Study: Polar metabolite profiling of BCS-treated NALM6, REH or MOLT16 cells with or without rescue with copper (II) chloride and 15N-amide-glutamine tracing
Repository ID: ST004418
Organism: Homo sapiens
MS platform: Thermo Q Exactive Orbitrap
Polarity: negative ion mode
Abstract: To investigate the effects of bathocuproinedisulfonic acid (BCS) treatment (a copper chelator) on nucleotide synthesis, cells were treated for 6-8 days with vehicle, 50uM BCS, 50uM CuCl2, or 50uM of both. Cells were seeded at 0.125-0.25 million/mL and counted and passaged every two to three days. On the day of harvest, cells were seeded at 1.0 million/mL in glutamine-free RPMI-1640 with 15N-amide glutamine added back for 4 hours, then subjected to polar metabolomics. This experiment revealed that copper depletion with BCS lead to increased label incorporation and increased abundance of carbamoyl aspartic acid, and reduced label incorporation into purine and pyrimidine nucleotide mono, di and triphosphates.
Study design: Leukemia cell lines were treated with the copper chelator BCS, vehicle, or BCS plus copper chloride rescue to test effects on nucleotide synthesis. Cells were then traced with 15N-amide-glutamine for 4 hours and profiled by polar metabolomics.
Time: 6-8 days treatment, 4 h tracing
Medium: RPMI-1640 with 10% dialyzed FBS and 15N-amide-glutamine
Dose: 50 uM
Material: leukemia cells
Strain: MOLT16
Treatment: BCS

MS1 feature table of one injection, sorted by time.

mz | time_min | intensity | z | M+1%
270.009 | 8.03 | 1.9e5 | - | -
495.081 | 8.03 | 1.9e5 | - | -
351.038 | 8.03 | 1.9e5 | - | -
465.070 | 8.03 | 1.8e5 | - | -
476.073 | 8.03 | 1.6e5 | - | -
455.041 | 8.03 | 1.5e5 | - | -
110.026 | 8.05 | 5.7e5 | - | -
204.052 | 8.05 | 2.7e5 | - | -
190.045 | 8.05 | 1.9e5 | - | -
248.091 | 8.05 | 1.7e5 | - | -
243.063 | 8.05 | 1.6e5 | - | -
523.133 | 8.05 | 1.6e5 | - | -
255.063 | 8.08 | 5.5e5 | 1 | 12
328.052 | 8.08 | 2.8e5 | 1 | 22
222.063 | 8.08 | 2.2e5 | - | -
365.054 | 8.10 | 2.8e5 | - | -
106.042 | 8.10 | 1.6e6 | - | -
153.068 | 8.10 | 1.1e6 | - | -
123.058 | 8.10 | 9.7e5 | - | -
97.041 | 8.10 | 1.7e5 | - | -
380.065 | 8.13 | 1.4e6 | - | -
320.063 | 8.13 | 1.3e6 | 1 | 16
291.054 | 8.13 | 1.2e6 | - | -
189.023 | 8.13 | 8.3e5 | - | -
402.992 | 8.13 | 5.6e5 | 1 | 7
229.960 | 8.13 | 4.4e5 | - | -
229.987 | 8.13 | 4.2e5 | - | -
152.061 | 8.13 | 3.4e5 | - | -
231.033 | 8.13 | 3.2e5 | - | -
130.024 | 8.13 | 3.0e5 | - | -
290.058 | 8.13 | 2.5e5 | - | -
188.026 | 8.13 | 2.5e5 | - | -
345.028 | 8.13 | 2.4e5 | - | -
247.064 | 8.13 | 2.3e5 | - | -
266.999 | 8.13 | 2.2e5 | - | -
190.046 | 8.13 | 2.0e5 | - | -
161.037 | 8.13 | 1.7e5 | - | -
466.102 | 8.13 | 1.6e5 | - | -
411.090 | 8.13 | 1.6e5 | - | -
124.042 | 8.13 | 1.6e5 | - | -
339.057 | 8.13 | 1.6e5 | - | -
261.073 | 8.13 | 1.5e5 | - | -
373.071 | 8.15 | 1.3e6 | 1 | 16
376.051 | 8.15 | 7.4e5 | - | -
367.070 | 8.15 | 3.7e5 | 1 | 22
246.062 | 8.15 | 3.6e5 | - | -
372.074 | 8.15 | 3.5e5 | - | -
352.094 | 8.15 | 1.6e5 | - | -
88.041 | 8.15 | 1.4e6 | - | -
153.032 | 8.15 | 5.1e5 | - | -
393.080 | 8.15 | 3.4e5 | - | -
82.030 | 8.15 | 2.9e5 | - | -
219.052 | 8.15 | 2.1e5 | - | -
415.100 | 8.15 | 1.8e5 | - | -
129.058 | 8.15 | 1.7e5 | - | -
365.085 | 8.18 | 1.6e6 | 1 | 14
195.052 | 8.18 | 1.1e6 | - | -
353.090 | 8.18 | 6.8e5 | - | -
163.018 | 8.18 | 5.2e5 | - | -
157.063 | 8.18 | 3.4e5 | - | -
163.017 | 8.18 | 2.7e5 | - | -
446.991 | 8.18 | 2.1e5 | 1 | 21
403.556 | 8.18 | 1.9e5 | - | -
392.096 | 8.20 | 1.7e5 | - | -
80.965 | 8.20 | 1.4e6 | - | -
99.009 | 8.20 | 1.0e6 | - | -
162.971 | 8.20 | 5.5e5 | - | -
328.061 | 8.20 | 4.6e5 | - | -
76.970 | 8.20 | 4.2e5 | - | -
81.046 | 8.20 | 3.8e5 | - | -
163.080 | 8.20 | 2.7e5 | - | -
163.019 | 8.23 | 9.0e5 | - | -
100.041 | 8.23 | 5.7e5 | - | -
354.069 | 8.23 | 4.0e5 | 1 | 11
103.001 | 8.23 | 2.7e5 | - | -
113.001 | 8.23 | 2.0e5 | - | -
95.025 | 8.23 | 1.8e5 | - | -
349.040 | 8.25 | 1.1e6 | - | -
245.044 | 8.25 | 9.2e5 | - | -
263.059 | 8.25 | 8.4e5 | - | -
369.014 | 8.25 | 6.9e5 | - | -
353.009 | 8.25 | 5.2e5 | - | -
167.046 | 8.25 | 4.8e5 | - | -
259.985 | 8.25 | 4.7e5 | - | -
335.017 | 8.25 | 4.4e5 | - | -
345.076 | 8.25 | 4.1e5 | - | -
231.033 | 8.25 | 3.1e5 | - | -
135.025 | 8.25 | 2.8e5 | - | -
262.019 | 8.25 | 2.7e5 | - | -
338.078 | 8.25 | 2.5e5 | - | -
349.015 | 8.25 | 2.4e5 | - | -
293.070 | 8.25 | 2.1e5 | - | -
305.025 | 8.25 | 2.0e5 | - | -
258.024 | 8.25 | 1.8e5 | - | -
299.063 | 8.35 | 2.2e6 | - | -
71.014 | 8.35 | 1.8e6 | - | -
355.053 | 8.35 | 1.7e6 | 1 | 13
117.021 | 8.35 | 1.5e6 | - | -
341.019 | 8.35 | 1.4e6 | - | -
118.053 | 8.35 | 1.3e6 | - | -
